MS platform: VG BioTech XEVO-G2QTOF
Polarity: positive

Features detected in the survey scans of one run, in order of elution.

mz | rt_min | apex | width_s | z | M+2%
407.143 | 3.37 | 5.7e2 | 8 | - | -
197.116 | 3.37 | 4.1e2 | 6 | - | -
307.089 | 3.37 | 2.2e2 | 4 | - | -
350.120 | 3.37 | 1.8e2 | 8 | - | -
171.102 | 3.38 | 2.1e2 | 6 | - | -
207.103 | 3.38 | 2.1e2 | 4 | - | -
626.288 | 3.38 | 1.3e2 | 5 | - | -
181.050 | 3.40 | 5.6e2 | 4 | - | -
449.041 | 3.40 | 5.6e2 | 3 | - | -
354.095 | 3.40 | 3.7e2 | 5 | - | -
356.101 | 3.40 | 3.7e2 | 5 | - | -
291.166 | 3.40 | 2.6e2 | 4 | - | -
391.046 | 3.40 | 2.5e2 | 3 | - | -
393.059 | 3.41 | 8.4e2 | 4 | - | -
207.062 | 3.41 | 3.0e2 | 5 | - | -
498.237 | 3.41 | 2.1e2 | 5 | - | -
249.122 | 3.42 | 1.8e2 | 6 | - | -
500.241 | 3.45 | 9.2e2 | 5 | 1 | -
606.281 | 3.45 | 2.6e2 | 5 | - | -
141.960 | 3.45 | 2.2e2 | 9 | - | -
334.136 | 3.46 | 3.0e2 | 3 | - | -
350.114 | 3.46 | 2.8e2 | 2 | - | -
128.952 | 3.46 | 2.6e2 | 5 | - | -
225.148 | 3.46 | 2.1e2 | 7 | - | -
189.124 | 3.46 | 1.8e2 | 3 | - | -
195.066 | 3.47 | 4.6e2 | 3 | - | -
201.163 | 3.47 | 4.3e2 | 2 | - | -
387.202 | 3.47 | 4.2e2 | 4 | 1 | -
163.110 | 3.47 | 1.9e2 | 3 | - | -
154.990 | 3.47 | 1.5e2 | 3 | - | -
193.123 | 3.48 | 4.5e2 | 3 | - | -
469.209 | 3.48 | 3.5e2 | 2 | - | -
149.095 | 3.48 | 3.4e2 | 2 | - | -
145.048 | 3.48 | 2.8e2 | 5 | - | -
259.081 | 3.48 | 2.4e2 | 3 | - | -
151.113 | 3.48 | 2.0e2 | 3 | - | -
432.272 | 3.48 | 2.0e2 | 3 | - | -
185.084 | 3.48 | 1.9e2 | 5 | - | -
355.105 | 3.48 | 1.7e2 | 10 | - | -
428.246 | 3.49 | 6.8e2 | 3 | 1 | -
